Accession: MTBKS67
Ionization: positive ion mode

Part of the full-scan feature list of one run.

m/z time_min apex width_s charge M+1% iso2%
263.016 6.78 1.1e5 9 - - -
235.180 6.84 6.7e4 17 - - -
664.115 6.87 5.1e5 6 - - -
308.091 6.90 3.0e6 6 - - -
308.089 6.90 5.6e5 7 - - -
218.066 6.90 7.1e4 9 - - -
1495.702 6.90 6.6e4 12 - - -
650.206 6.94 2.2e5 11 - - -
378.035 7.05 1.1e5 31 1 18 -
381.079 7.08 1.2e5 22 - - -
235.180 7.08 6.5e4 6 - - -
242.990 7.08 5.6e4 13 - - -
540.191 7.11 2.0e5 15 1 18 -
230.990 7.26 1.0e5 8 - - -
235.180 7.32 6.6e4 12 - - -
552.176 7.34 5.3e4 54 - - -
210.060 7.44 1.4e5 5 - - -
230.990 7.47 2.0e5 16 - - -
423.017 7.52 1.2e5 16 - - -
500.048 7.52 5.6e4 23 - - -
210.061 7.55 1.8e5 10 - - -
376.038 7.55 1.5e5 64 - - -
404.034 7.55 4.9e4 29 - - -
230.990 7.58 2.2e5 26 - - -
235.180 7.58 6.8e4 16 - - -
210.061 7.65 1.9e5 32 - - -
402.087 7.68 1.0e5 27 - - -
423.017 7.68 1.0e5 22 1 13 -
360.150 7.71 1.2e5 35 1 16 -
615.034 7.71 5.2e4 37 1 28 -
235.180 7.93 7.6e4 47 - - -
378.035 7.98 1.5e5 72 1 13 -
230.990 8.16 6.1e4 19 - - -
360.149 8.41 5.9e4 8 - - -
308.091 9.99 2.1e6 5 - - -
376.038 9.99 2.1e5 155 1 13 75
664.116 9.99 2.0e5 5 - - -
500.118 9.99 1.7e5 5 - - -
235.180 9.99 8.9e4 36 1 26 -
380.032 9.99 4.9e4 104 - - -
308.089 10.02 6.0e4 11 - - -
230.990 10.02 5.6e4 6 - - -
234.060 10.05 5.9e4 8 - - -
210.061 10.09 1.8e5 10 - - -
402.087 10.09 8.9e4 10 - - -
500.048 10.09 8.3e4 8 2 39 -
596.061 10.09 7.0e4 8 2 36 -
390.103 10.15 1.5e5 7 - - -
198.076 10.18 1.1e5 7 1 10 -
239.102 10.18 5.4e4 8 - - -
307.083 10.92 1.5e5 15 - - -
613.158 10.92 7.4e4 13 1 20 -
378.035 11.47 1.5e5 79 1 14 -
380.032 11.67 4.6e4 19 - - -
173.128 11.79 1.6e5 7 1 13 -
173.128 11.90 2.8e5 10 1 13 -
223.107 12.04 1.1e5 6 - - -
378.035 12.07 1.5e5 28 1 16 30
173.128 12.29 3.8e5 13 1 12 -
132.102 12.29 4.8e4 8 - - -
378.035 12.52 1.7e5 37 - - -
235.180 12.52 1.0e5 31 - - -
380.032 12.52 4.9e4 28 - - -
199.191 12.95 5.7e4 8 - - -
538.127 13.05 5.2e4 12 - - -
378.035 13.17 1.4e5 27 1 14 -
209.128 13.43 6.4e4 8 - - -
168.102 13.43 4.7e4 8 - - -
209.129 13.48 5.3e4 8 - - -
380.032 13.54 5.5e4 118 - - -
402.197 14.16 8.3e4 10 - - -
198.112 14.16 7.2e4 6 1 12 -
378.035 14.24 1.7e5 73 - - -
166.086 14.41 4.6e4 19 - - -
207.113 14.52 3.5e5 10 1 16 -
166.086 14.52 2.3e5 10 1 12 -
376.038 15.07 2.2e5 296 - - -
380.032 15.22 5.4e4 48 - - -
434.724 15.50 5.8e4 11 2 59 -
645.249 15.84 5.0e4 14 1 24 -
378.035 16.24 2.0e5 118 1 13 29
811.417 16.24 6.8e4 537 - - -
346.160 16.37 5.1e4 12 3 48 -
517.228 16.40 4.8e4 12 1 20 -
965.276 16.67 5.2e4 8 - - -
307.806 16.84 8.0e4 5 - - -
246.123 16.90 7.2e4 7 - - -
205.097 16.93 3.0e5 11 1 12 -
246.124 16.96 1.5e5 13 - - -
593.197 16.96 7.9e4 10 1 29 -
205.097 17.03 9.3e4 8 - - -
633.515 17.06 2.7e5 10 - - -
633.715 17.06 2.2e5 10 - - -
633.314 17.06 1.6e5 10 - - -
634.116 17.06 7.7e4 7 - - -
791.642 17.06 5.4e4 5 - - -
633.916 17.09 1.2e5 14 - - -
380.032 17.27 5.3e4 26 - - -
1095.475 17.30 2.6e5 8 - - -
1095.676 17.30 2.2e5 8 - - -
1095.274 17.30 2.0e5 8 1 25 -
1095.875 17.30 1.4e5 10 - - -
1095.074 17.30 1.2e5 10 1 83 -
378.035 17.39 1.8e5 12 - - -
1106.275 17.42 4.8e4 8 - - -
1106.676 17.46 5.2e4 10 - - -
1106.475 17.46 4.9e4 8 - - -
1106.074 17.46 4.8e4 8 - - -
1106.875 17.46 4.7e4 8 - - -
380.032 17.50 5.5e4 31 - - -
378.035 17.56 1.6e5 16 - - -
1112.282 17.73 7.3e4 8 - - -
1112.082 17.73 6.9e4 8 - - -
1112.482 17.73 5.0e4 8 - - -
1111.882 17.73 4.7e4 8 - - -
1117.487 17.92 8.6e4 8 - - -
1117.688 17.92 8.4e4 8 - - -
1117.888 17.92 6.6e4 8 - - -
1118.090 17.92 4.6e4 10 - - -
331.483 17.96 8.6e4 8 - - -
340.829 17.99 1.4e6 7 3 46 -
510.739 17.99 5.1e5 7 2 50 -
331.485 17.99 4.2e5 7 3 30 -
331.819 17.99 2.4e5 6 - - -
496.724 17.99 2.2e5 7 2 56 -
345.160 17.99 8.8e4 4 - - -
341.166 17.99 5.4e4 7 - - -
341.156 17.99 4.6e4 4 - - -
796.529 18.12 6.7e4 8 - - -
1048.387 18.15 1.6e6 8 3 165 -
1258.665 18.15 1.9e5 8 - - -
1048.752 18.15 1.4e5 6 1 40 -
1048.608 18.15 9.9e4 8 - - -
1157.422 18.15 9.1e4 8 3 130 -
787.042 18.15 8.2e4 8 - - -
786.793 18.15 6.9e4 8 2 87 -
796.279 18.15 6.9e4 8 2 91 -
637.224 18.15 5.8e4 10 - - -
637.424 18.15 4.8e4 8 - - -
378.035 18.20 1.9e5 28 - - -
810.414 18.20 1.7e5 487 2 85 -
406.164 18.20 1.0e5 15 - - -
380.032 18.20 5.6e4 20 - - -
1087.394 18.23 4.8e4 5 - - -
408.180 18.25 6.6e4 10 - - -
1029.376 18.37 6.5e4 8 3 165 -
235.181 18.48 1.3e5 13 - - -
406.164 18.51 9.0e4 15 1 17 -
380.032 18.51 6.2e4 39 - - -
376.038 18.53 2.7e5 324 - - -
378.035 18.53 2.1e5 35 - - -
634.025 18.64 7.3e4 8 - - -
1043.055 18.67 1.4e6 8 3 158 -
1127.311 18.67 2.5e5 11 1 55 18
1043.753 18.67 1.2e5 8 - - -
792.279 18.67 9.0e4 8 2 65 -
782.793 18.67 7.2e4 8 2 63 -
1043.277 18.67 7.0e4 6 2 78 -
783.043 18.67 5.7e4 6 - - -
1177.775 18.70 1.1e5 8 - - -
235.181 18.73 1.3e5 13 - - -
420.186 18.73 7.7e4 8 - - -
1081.395 18.78 1.4e5 7 3 128 -
1083.064 18.78 6.0e4 7 - - -
521.201 18.84 5.6e4 9 - - -
759.198 19.01 5.3e4 9 - - -
1001.372 19.04 6.6e5 9 3 157 -
378.035 19.04 1.9e5 27 - - -
1001.652 19.04 1.2e5 7 - - -
1001.984 19.04 1.1e5 7 - - -
1002.318 19.04 7.0e4 9 - - -
1007.047 19.04 5.9e4 7 3 144 -
266.232 19.04 4.9e4 18 - - -
1019.380 19.08 2.7e5 6 3 162 -
469.191 19.08 5.7e4 13 - - -
486.218 19.08 4.9e4 8 - - -
1025.385 19.08 4.8e4 11 3 149 -
380.032 19.11 6.5e4 33 - - -
789.208 19.14 4.7e6 8 1 33 9
790.197 19.14 1.6e5 6 - - -
394.605 19.14 1.2e5 8 - - -
394.595 19.14 9.2e4 8 - - -
808.183 19.14 7.9e4 8 - - -
657.166 19.14 5.9e4 8 - - -
394.599 19.14 5.8e4 8 - - -
963.693 19.18 6.6e4 9 - - -
964.027 19.18 5.6e4 7 - - -
982.365 19.21 9.0e5 9 3 148 -
982.312 19.21 1.3e5 9 3 167 -
988.375 19.21 7.5e4 10 3 122 -
983.061 19.21 5.1e4 9 - - -
982.391 19.26 4.9e4 13 - - -
1000.373 19.29 1.1e6 9 3 157 -
235.180 19.29 1.7e5 81 1 17 -
1006.383 19.29 1.3e5 6 - - -
760.268 19.29 1.1e5 6 1 22 -
1007.050 19.29 1.1e5 6 - - -
461.165 19.29 6.8e4 9 - - -
1001.652 19.29 5.9e4 6 - - -
995.268 19.32 1.2e5 8 1 35 -
1120.077 19.32 1.2e5 6 - - -
1119.075 19.32 9.7e4 8 3 167 -
1120.410 19.32 6.6e4 6 - - -
378.035 19.38 1.8e5 11 - - -
1141.324 19.42 2.6e5 10 1 54 -
374.144 19.42 2.0e5 11 1 18 -
713.228 19.42 1.9e5 10 1 38 -
730.255 19.42 1.1e5 10 1 40 -
387.201 19.47 9.9e4 9 - - -
266.232 19.61 4.7e4 26 - - -
563.233 19.64 2.3e5 9 1 23 -
580.259 19.64 7.4e4 9 - - -
536.270 19.73 9.9e4 9 1 32 -
906.632 19.83 1.4e5 9 - - -
906.382 19.83 1.2e5 9 2 102 -
503.248 19.83 9.6e4 9 - - -
538.286 19.83 6.5e4 9 - - -
907.134 19.83 5.6e4 9 - - -
906.132 19.83 5.6e4 9 - - -
380.032 19.91 5.6e4 34 - - -
773.214 19.94 3.2e5 9 1 38 -
378.035 20.02 2.0e5 38 - - -
380.032 20.02 6.1e4 27 - - -
803.223 20.05 4.5e6 9 1 33 8
593.244 20.05 1.6e5 9 1 23 -
671.182 20.05 1.3e5 9 - - -
610.271 20.05 1.3e5 9 1 34 -
401.613 20.05 1.0e5 9 2 29 -
431.191 20.05 8.5e4 9 - - -
401.603 20.05 8.3e4 9 - - -
401.618 20.05 5.0e4 9 2 59 -
235.180 20.08 1.5e5 19 - - -
803.261 20.08 9.4e4 11 1 39 25
657.166 20.13 1.3e6 9 1 29 -
378.035 20.24 1.9e5 22 - - -
544.260 20.24 6.0e4 8 - - -
1009.283 20.31 3.9e5 9 1 59 -
536.270 20.36 5.7e4 10 - - -
607.202 20.39 2.4e5 14 1 34 5
642.239 20.39 1.3e5 14 1 28 -
751.244 20.43 1.9e5 8 1 39 -
786.281 20.43 5.1e4 12 - - -
651.249 20.50 6.0e4 11 - - -
668.275 20.50 5.8e4 11 1 32 -
633.238 20.50 4.7e4 9 - - -
681.260 20.65 1.3e5 8 1 32 -
698.287 20.65 1.1e5 10 1 36 -
519.207 20.65 6.7e4 10 - - -
935.247 20.72 4.5e5 9 1 47 14
412.218 20.72 1.3e5 7 - - -
974.427 20.72 1.1e5 9 2 66 -
973.926 20.72 4.8e4 7 - - -
235.180 20.76 1.6e5 43 - - -
974.176 20.76 1.2e5 9 2 94 -
378.035 20.81 2.3e5 23 1 14 29
266.232 20.81 5.3e4 22 - - -
965.256 20.92 4.4e5 8 1 51 16
965.204 20.92 5.6e4 8 1 44 -
666.260 20.92 5.6e4 14 - - -
935.246 21.04 1.2e6 9 1 47 15
378.035 21.04 2.2e5 48 1 14 -
468.244 21.07 1.3e5 9 - - -
451.217 21.07 1.3e5 9 - - -
627.155 21.07 8.9e4 8 1 39 -
840.256 21.14 4.6e4 8 1 52 -
965.256 21.26 2.8e6 11 1 40 14
482.630 21.26 7.1e4 7 - - -
984.232 21.26 6.6e4 9 - - -
522.618 21.26 5.7e4 9 - - -
837.246 21.30 1.9e5 9 1 43 -
994.690 21.30 1.3e5 9 - - -
994.441 21.30 9.5e4 9 2 99 -
965.305 21.30 6.0e4 9 - - -
995.191 21.30 5.3e4 9 - - -
671.182 21.36 2.4e6 7 1 29 7
235.180 21.36 1.6e5 20 1 24 -
983.939 21.36 9.2e4 9 - - -
1136.973 21.36 7.0e4 5 - - -
335.592 21.36 6.9e4 7 - - -
983.688 21.36 5.8e4 7 2 108 -
969.428 21.39 7.3e5 7 2 62 -
969.178 21.39 6.6e5 9 2 101 -
968.927 21.39 3.2e5 9 - - -
1131.234 21.39 6.4e4 6 - - -
969.875 21.39 4.8e4 9 - - -
593.244 21.42 7.9e4 9 - - -
969.403 21.42 6.3e4 10 - - -
295.092 21.42 5.6e4 15 - - -
610.271 21.42 4.8e4 9 - - -
649.234 21.46 5.9e5 10 1 36 6
666.261 21.46 3.2e5 10 1 27 -
958.676 21.46 2.8e5 9 1 16 -
958.426 21.46 2.3e5 9 2 82 -
959.177 21.46 1.4e5 9 - - -
958.176 21.46 1.1e5 9 - - -
473.202 21.46 6.1e4 10 - - -
380.032 21.51 6.8e4 30 - - -
937.166 21.54 2.0e5 9 - - -
936.916 21.54 1.7e5 9 2 97 -
936.666 21.54 9.0e4 9 - - -
926.916 21.57 6.7e4 8 - - -
950.265 21.61 1.6e5 8 - - -
926.415 21.61 1.3e5 8 - - -
926.164 21.61 9.8e4 8 2 99 -
672.250 21.67 7.2e4 11 1 26 -
637.212 21.67 7.0e4 11 - - -
481.316 21.72 6.5e5 10 1 36 -
445.295 21.72 3.0e5 8 1 23 -
463.305 21.72 2.6e5 10 1 26 -
979.272 21.72 2.5e5 8 1 50 14
498.342 21.72 5.3e4 10 - - -
698.286 21.72 4.7e4 8 - - -
380.032 21.75 6.0e4 15 - - -
949.261 21.81 8.8e5 11 1 49 16
949.211 21.81 1.2e5 8 1 49 -
966.288 21.81 4.6e4 6 - - -
235.181 22.01 1.8e5 11 1 19 -
998.248 22.01 7.4e4 9 1 49 -
489.637 22.01 5.3e4 9 - - -
266.232 22.01 4.6e4 74 - - -
979.270 22.04 2.3e6 11 1 39 14
376.038 22.04 2.9e5 156 - - -
378.035 22.04 2.2e5 58 1 14 31
996.301 22.04 1.0e5 11 1 43 -
529.626 22.04 5.6e4 11 2 72 -
841.350 22.17 1.1e5 9 1 44 -
520.275 22.17 9.7e4 9 - - -
495.113 22.23 2.9e5 7 1 21 -
380.032 22.26 5.9e4 7 - - -
803.203 22.32 1.6e5 12 1 40 10
490.228 22.32 1.6e5 10 1 17 -
252.086 22.32 1.0e5 14 1 14 -
455.191 22.35 1.4e5 10 - - -
457.206 22.40 1.5e5 11 1 16 -
965.256 22.40 7.2e4 9 - - -
492.244 22.43 1.0e5 11 - - -
266.232 22.46 4.8e4 20 - - -
650.265 22.50 4.6e4 12 - - -
833.213 22.53 8.2e5 10 1 44 12
380.032 22.53 6.5e4 20 - - -
633.238 22.53 5.1e4 12 - - -
467.158 22.69 5.7e4 11 - - -
589.191 22.72 1.0e6 11 1 30 5
624.228 22.72 3.1e5 13 1 26 -
378.035 22.72 2.2e5 20 1 15 -
1281.574 22.75 2.1e5 9 1 65 28
1298.602 22.75 7.1e4 9 1 46 -
695.364 22.75 5.4e4 9 - - -
519.331 22.75 4.5e4 9 1 36 -
1149.531 22.80 7.1e4 9 1 54 -
1083.355 22.80 5.9e4 11 - - -
979.271 22.84 1.1e5 9 1 52 -
591.207 22.87 8.7e4 8 1 42 -
609.217 22.94 1.5e5 11 1 25 -
626.244 22.94 7.6e4 13 1 36 -
431.191 23.16 8.7e4 6 - - -
448.217 23.19 7.8e4 7 1 24 -
291.097 23.24 8.6e4 9 1 21 -
473.201 23.27 2.0e5 11 1 25 -
490.228 23.27 1.6e5 9 1 16 -
380.032 23.27 7.0e4 62 - - -
817.218 23.40 3.3e5 9 1 36 8
235.181 23.40 1.4e5 15 1 21 -
622.213 23.55 8.9e4 11 1 31 -
847.229 23.59 1.3e6 11 1 46 14
235.180 23.59 1.7e5 134 - - -
847.189 23.59 1.6e5 11 1 42 -
376.038 23.62 2.6e5 40 - - -
378.035 23.62 2.0e5 73 - - -
509.129 23.66 1.6e5 9 - - -
817.219 23.66 8.2e4 9 1 42 -
509.092 23.74 6.2e4 9 - - -
693.276 23.74 5.9e4 11 1 44 -
527.076 23.78 4.7e4 28 2 64 -
592.202 23.81 1.5e5 11 1 39 -
696.108 23.85 7.0e4 25 2 77 -
865.140 23.89 7.2e4 23 2 87 -
1034.172 23.89 5.4e4 21 2 84 -
1015.199 23.94 8.0e4 21 1 54 23
677.134 23.94 6.0e4 28 1 34 -
485.107 23.98 6.0e4 20 1 19 -
1032.225 24.05 1.6e5 22 1 52 21
376.038 24.09 2.7e5 22 1 16 -
694.161 24.09 2.6e5 22 1 36 7
715.081 24.09 7.0e4 26 1 37 -
947.345 24.09 5.4e4 30 1 52 -
847.229 24.12 6.9e4 12 - - -
376.038 24.41 3.4e5 71 - - -
378.035 24.41 2.5e5 53 1 13 -
261.553 24.41 1.5e5 11 2 32 -
266.232 24.41 4.6e4 34 - - -
523.107 24.44 6.4e6 13 1 27 2
235.180 24.44 1.9e5 95 1 18 -
261.555 24.44 1.7e5 13 2 28 -
261.558 24.44 6.3e4 10 2 27 -
261.557 24.44 6.0e4 11 2 29 -
524.126 24.44 4.6e4 8 1 26 -
1045.211 24.47 7.3e5 11 1 51 18
523.116 24.47 4.6e5 11 1 35 32
523.095 24.47 4.4e5 15 1 29 3
